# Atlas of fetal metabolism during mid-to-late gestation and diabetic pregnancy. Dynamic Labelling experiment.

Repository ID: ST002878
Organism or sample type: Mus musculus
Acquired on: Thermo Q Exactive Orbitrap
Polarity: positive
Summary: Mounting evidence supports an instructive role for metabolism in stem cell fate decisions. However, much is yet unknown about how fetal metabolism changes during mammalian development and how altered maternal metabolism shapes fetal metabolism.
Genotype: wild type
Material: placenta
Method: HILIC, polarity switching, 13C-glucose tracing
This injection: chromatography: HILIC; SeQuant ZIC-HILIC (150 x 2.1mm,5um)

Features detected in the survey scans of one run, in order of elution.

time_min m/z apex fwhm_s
22.89 447.848 7.0e3 13
22.89 488.415 5.2e3 13
22.94 128.947 2.1e4 40
22.94 113.060 9.0e3 344
22.94 89.071 8.6e3 258
22.94 115.050 7.6e3 160
22.94 97.040 5.8e3 239
23.00 353.206 8.4e4 16
23.00 166.974 7.6e4 26
23.00 400.242 6.7e4 16
23.00 319.283 6.1e4 10
23.00 296.925 3.9e4 13
23.00 313.174 3.8e4 16
23.00 286.273 3.7e4 13
23.00 102.091 3.5e4 177
23.00 375.187 3.2e4 16
23.00 283.164 3.1e4 16
23.00 406.221 2.8e4 10
23.00 335.195 2.5e4 16
23.00 340.319 2.5e4 13
23.00 370.232 2.2e4 16
23.00 197.016 2.0e4 13
23.00 256.058 1.8e4 40
23.00 144.993 1.8e4 46
23.00 262.237 1.7e4 13
23.00 335.156 1.4e4 23
23.00 128.945 1.3e4 26
23.00 143.106 1.1e4 239
23.00 226.904 9.4e3 40
23.00 97.065 9.0e3 68
23.00 157.085 6.7e3 275
23.00 133.086 4.8e3 105
23.05 250.177 8.3e4 13
23.05 220.132 7.6e4 13
23.05 173.117 6.9e4 17
23.05 161.096 5.6e4 13
23.05 180.963 5.6e4 60
23.05 199.169 5.5e4 16
23.05 318.299 5.3e4 10
23.05 194.115 5.2e4 13
23.05 107.070 5.1e4 16
23.05 314.304 5.0e4 13
23.05 218.948 4.7e4 16
23.05 193.133 4.5e4 20
23.05 193.158 4.4e4 13
23.05 211.169 4.2e4 17
23.05 111.117 3.6e4 16
23.05 294.205 3.5e4 13
23.05 170.117 3.5e4 17
23.05 153.090 3.4e4 13
23.05 151.096 3.3e4 16
23.05 212.164 3.2e4 13
23.05 222.148 3.1e4 10
23.05 214.179 3.0e4 13
23.05 177.054 2.9e4 13
23.05 135.080 2.8e4 17
23.05 415.209 2.7e4 17
23.05 200.164 2.7e4 17
23.05 175.148 2.6e4 13
23.05 219.098 2.6e4 13
23.05 137.096 2.6e4 17
23.05 227.200 2.6e4 13
23.05 329.004 2.5e4 13
23.05 258.242 2.4e4 13
23.05 177.127 2.4e4 13
23.05 327.006 2.4e4 13
23.05 125.096 2.3e4 17
23.05 315.252 2.2e4 13
23.05 166.086 2.2e4 13
23.05 123.080 2.2e4 20
23.05 198.000 2.2e4 16
23.05 197.153 2.1e4 13
23.05 123.117 1.9e4 23
23.05 89.060 1.9e4 43
23.05 249.184 1.8e4 13
23.05 128.946 1.8e4 33
23.05 107.086 1.8e4 17
23.05 111.081 1.8e4 20
23.05 183.101 1.7e4 17
23.05 139.111 1.7e4 26
23.05 213.184 1.7e4 13
23.05 135.116 1.6e4 13
23.05 261.158 1.5e4 13
23.05 127.112 1.4e4 43
23.05 141.091 1.4e4 324
23.05 346.330 1.4e4 13
23.05 243.148 1.3e4 10
23.05 121.966 1.3e4 23
23.05 121.101 1.2e4 20
23.05 240.930 1.2e4 20
23.05 191.164 1.2e4 13
23.05 209.153 1.2e4 23
23.05 223.168 1.2e4 13
23.05 133.101 1.1e4 23
23.05 195.137 1.1e4 10
23.05 137.132 1.1e4 16
23.05 183.137 1.1e4 26
23.05 169.122 1.1e4 20
23.05 127.969 1.1e4 20
23.05 186.911 1.1e4 52
23.05 181.122 9.9e3 20
23.05 153.127 9.5e3 20
23.05 230.916 9.2e3 23
23.05 93.070 8.6e3 26
23.05 191.179 7.8e3 16
23.05 235.169 7.7e3 138
23.05 81.070 7.5e3 118
23.05 171.101 7.0e3 26
23.05 105.070 6.9e3 37
23.05 198.112 6.4e3 29
23.11 282.278 8.3e4 13
23.11 144.982 7.7e4 23
23.11 158.153 7.5e4 13
23.11 238.179 7.2e4 13
23.11 228.231 5.1e4 13
23.11 310.309 4.9e4 10
23.11 117.070 4.9e4 17
23.11 200.200 4.3e4 13
23.11 335.124 4.1e4 13
23.11 272.257 3.6e4 17
23.11 280.262 3.5e4 13
23.11 146.980 3.1e4 26
23.11 327.077 2.9e4 10
23.11 125.071 2.7e4 20
23.11 119.085 2.5e4 20
23.11 142.122 2.4e4 13
23.11 336.324 2.3e4 10
23.11 186.185 2.1e4 13
23.11 198.185 2.1e4 13
23.11 156.138 1.9e4 20
23.11 196.169 1.9e4 13
23.11 144.138 1.8e4 16
23.11 112.108 1.7e4 16
23.11 168.138 1.7e4 10
23.11 197.128 1.6e4 13
23.11 226.179 1.6e4 13
23.11 162.953 1.5e4 33
23.11 273.184 1.5e4 10
23.11 256.226 1.3e4 13
23.11 224.200 1.2e4 10
23.11 140.106 1.1e4 17
23.11 154.122 1.1e4 20
23.11 151.111 1.1e4 374
23.11 105.034 1.0e4 13
23.11 151.086 9.2e3 23
23.11 184.169 8.8e3 30
23.11 156.101 7.7e3 59
23.11 251.200 6.9e3 17
23.11 182.117 6.8e3 23
23.11 103.956 5.8e3 23
23.11 138.091 5.8e3 36
23.16 95.086 5.3e4 44
23.16 360.322 4.9e4 13
23.16 172.169 3.3e4 16
23.16 210.185 3.1e4 16
23.16 169.133 1.7e4 20
23.16 284.294 1.2e4 10
23.16 113.109 1.2e4 23
23.16 209.059 1.2e4 13
23.16 206.943 1.1e4 63
23.16 166.122 9.9e3 13
23.16 219.047 9.6e3 13
23.16 180.101 9.4e3 26
23.16 136.075 8.6e3 312
23.16 316.904 7.9e3 56
23.16 124.075 5.7e3 660
23.22 95.061 8.1e4 62
23.22 122.096 4.2e4 17
23.22 295.069 3.9e4 10
23.22 378.904 9.0e3 56
23.22 352.898 5.9e3 27
23.22 378.878 4.8e3 31
23.27 128.948 5.1e4 40
23.27 158.096 1.3e4 17
23.32 680.478 6.6e4 20
23.32 274.273 5.7e4 13
23.32 685.433 2.1e4 24
23.32 369.382 1.8e4 24
23.32 341.351 1.4e4 34
23.32 144.080 7.6e3 13
23.32 409.142 5.0e3 55
23.32 220.181 4.7e3 69
23.32 73.716 4.5e3 13
23.32 139.086 2.8e3 27
23.38 246.242 6.6e4 17
23.38 218.211 2.3e4 24
23.38 313.320 1.8e4 31
23.38 145.076 1.3e4 20
23.38 122.060 1.0e4 119
23.38 285.289 9.6e3 31
23.38 154.053 6.9e3 59
23.38 512.501 4.8e3 21
23.38 446.424 4.4e3 93
23.38 100.039 3.7e3 162
23.38 130.065 3.5e3 49
23.44 168.068 4.6e4 76
23.44 90.092 4.6e4 145
23.44 216.066 3.1e4 108
23.44 132.065 2.5e3 49
23.50 128.948 4.6e4 82
23.50 393.862 5.2e3 38
23.50 404.433 4.3e3 93
23.50 383.126 3.3e3 31
23.50 602.218 3.1e3 21
23.50 112.124 2.6e3 17
23.55 232.040 1.3e4 83
23.55 647.456 8.5e3 28
23.55 884.789 3.7e3 66
23.55 623.827 3.4e3 42
23.61 387.160 4.3e3 52
23.61 261.159 2.7e3 59
23.67 130.122 3.0e4 104
23.67 123.091 3.1e3 49
23.67 157.085 3.0e3 24
23.73 355.367 3.4e3 121
23.73 185.153 3.3e3 80
23.73 540.533 3.3e3 21
23.73 427.153 3.2e3 49
23.73 466.854 3.2e3 35
23.73 166.086 2.1e3 38
23.79 206.024 5.9e3 104
23.79 128.964 4.2e3 24
23.79 541.397 3.8e3 42
23.79 226.106 3.1e3 42
23.79 97.040 2.8e3 31
23.79 262.143 2.0e3 21
23.85 729.790 4.3e3 38
23.85 414.015 3.7e3 45
23.85 446.999 2.7e3 28
23.90 369.022 6.5e4 59
23.90 415.012 1.1e4 42
23.90 573.949 3.4e3 56
23.90 88.040 3.0e3 97
23.90 143.081 3.0e3 100
23.90 91.095 2.8e3 45
23.97 132.101 3.9e3 114
23.97 572.803 3.3e3 110
23.97 463.952 3.2e3 86
23.97 299.304 2.6e3 48
23.97 101.079 2.6e3 24
23.97 425.116 2.2e3 31
24.02 413.011 1.3e4 52
24.02 361.032 2.6e3 21
24.02 537.164 2.3e3 24
24.08 95.086 5.8e4 28
24.08 112.108 2.3e4 52
24.08 822.735 2.9e3 28
24.14 234.082 2.7e3 45
24.19 110.104 2.6e3 62
24.19 128.836 2.5e3 49
24.25 425.866 2.9e3 17
24.25 101.071 2.7e3 73
24.31 112.120 4.9e3 38
24.31 98.071 3.2e3 45
24.31 242.283 2.7e3 14
24.31 990.755 2.7e3 48
24.36 570.455 2.9e3 31
24.36 226.107 2.4e3 21
24.43 128.948 4.3e4 31
24.43 128.949 4.0e4 14
24.43 156.042 5.9e3 135
24.43 127.123 5.4e3 213
24.43 112.099 5.1e3 117
24.43 488.415 3.9e3 76
24.43 204.122 3.1e3 97
24.48 466.854 3.3e3 21
24.48 319.894 3.2e3 73
24.48 140.070 3.1e3 41
24.48 126.066 2.7e3 55
24.48 138.055 2.2e3 18
24.54 275.257 3.0e3 28
24.60 128.962 8.8e3 87
24.60 128.975 3.5e3 90
24.60 194.098 3.2e3 55
24.60 294.872 2.9e3 21
24.60 114.093 2.0e3 24
24.65 113.118 7.1e3 28
24.65 127.099 2.6e3 20
24.65 175.148 2.4e3 21
24.71 128.949 4.4e4 27
24.71 90.092 3.5e4 17
24.71 112.108 2.6e4 52
24.71 452.319 3.4e3 62
24.71 314.178 3.0e3 55
24.71 157.085 2.8e3 62
24.77 95.086 7.0e4 45
24.77 128.948 5.4e4 27
24.77 133.086 3.6e3 83
24.77 96.079 3.4e3 73
24.77 96.079 3.1e3 116
24.77 319.902 2.7e3 41
24.83 100.076 3.5e4 14
24.83 123.091 2.8e3 52
24.89 105.074 2.4e3 24
24.89 171.100 2.3e3 38
24.94 138.055 3.0e3 20
24.94 149.117 2.7e3 100
24.94 249.184 2.6e3 69
24.94 126.102 2.3e3 14
24.94 251.199 2.2e3 31
24.99 112.108 2.7e4 52
24.99 113.118 6.1e3 65
24.99 813.772 3.9e3 34
24.99 103.956 3.2e3 35
24.99 87.044 2.8e3 41
24.99 126.055 2.5e3 20
25.06 128.968 7.8e3 17
25.06 141.138 3.6e3 117
25.06 488.415 3.6e3 79
25.11 327.077 3.1e3 69
25.11 120.024 2.7e3 17
25.17 344.226 4.9e3 206
25.17 140.068 3.6e3 162
25.17 689.771 3.4e3 96
25.17 388.252 3.3e3 83
25.17 216.079 2.6e3 31
25.23 156.101 3.4e3 41
25.23 327.336 3.3e3 55
25.28 128.966 5.6e3 21
25.28 255.231 3.5e3 55
25.28 98.984 2.8e3 82
25.28 539.845 2.8e3 28
25.34 128.948 6.5e4 34
25.34 112.108 2.7e4 34
25.34 128.969 1.2e4 96
25.34 537.163 3.1e3 55
25.34 98.071 2.9e3 52
25.34 204.122 2.6e3 41
25.40 90.092 3.3e4 38
25.40 542.318 3.0e3 52
25.40 275.257 3.0e3 41
25.40 158.096 2.8e3 83
25.45 700.763 4.0e3 86
25.45 83.086 3.3e3 131
25.45 447.346 3.3e3 65
25.45 101.079 3.1e3 85
25.45 299.305 2.9e3 51
25.45 150.112 2.7e3 25
25.45 84.963 2.5e3 59
25.51 95.086 7.3e4 34
25.51 234.928 7.0e3 55
25.51 897.755 3.4e3 28
25.51 370.185 2.7e3 38
25.57 132.101 3.1e3 65
25.57 133.086 2.9e3 48
25.57 225.184 2.4e3 38
25.57 291.169 2.1e3 24
25.63 432.278 2.9e3 41
25.63 452.320 2.6e3 45
25.63 187.107 2.3e3 24
25.69 112.108 2.9e4 65
25.69 95.061 2.4e4 112
25.69 678.769 4.9e3 55
25.69 182.084 3.3e3 21
25.69 97.076 3.0e3 31
25.69 482.403 2.5e3 93
25.69 186.911 2.4e3 52
25.74 113.118 8.4e3 93
25.74 129.052 4.9e3 179
25.74 268.103 3.4e3 45
25.74 541.397 3.3e3 79
25.74 242.157 3.2e3 79
25.74 784.742 2.7e3 17
25.80 90.092 3.5e4 38
25.80 529.923 5.1e3 171
25.80 137.132 4.7e3 159
25.80 802.780 4.6e3 34
25.80 286.273 3.0e3 21
25.80 253.179 2.8e3 48
25.80 331.001 2.4e3 21
25.86 100.076 4.0e4 86
25.86 398.883 4.8e3 215
25.86 128.914 3.3e3 27
25.86 314.304 2.4e3 59
25.91 230.247 2.0e4 38
25.91 112.119 6.8e3 17
25.91 572.803 5.8e3 72
25.91 771.782 5.1e3 188
25.91 689.772 4.8e3 129
25.91 234.901 4.8e3 35
25.91 128.974 4.8e3 79
25.91 877.745 3.9e3 92
25.91 274.889 3.0e3 45
25.97 234.929 9.1e3 44
25.97 274.925 7.3e3 58
25.97 711.752 6.6e3 51
25.97 113.096 3.5e3 226
25.97 462.818 3.4e3 20
25.97 238.179 3.2e3 34
25.97 169.133 2.9e3 72
25.97 445.118 2.7e3 55
26.08 124.112 4.4e3 213
26.08 665.818 4.4e3 233
26.08 795.735 4.2e3 51
26.08 180.963 4.2e3 20
26.08 157.085 3.7e3 75
26.08 136.112 3.2e3 79
26.08 215.163 3.1e3 27
26.14 707.809 4.7e3 24
26.14 117.070 4.1e3 83
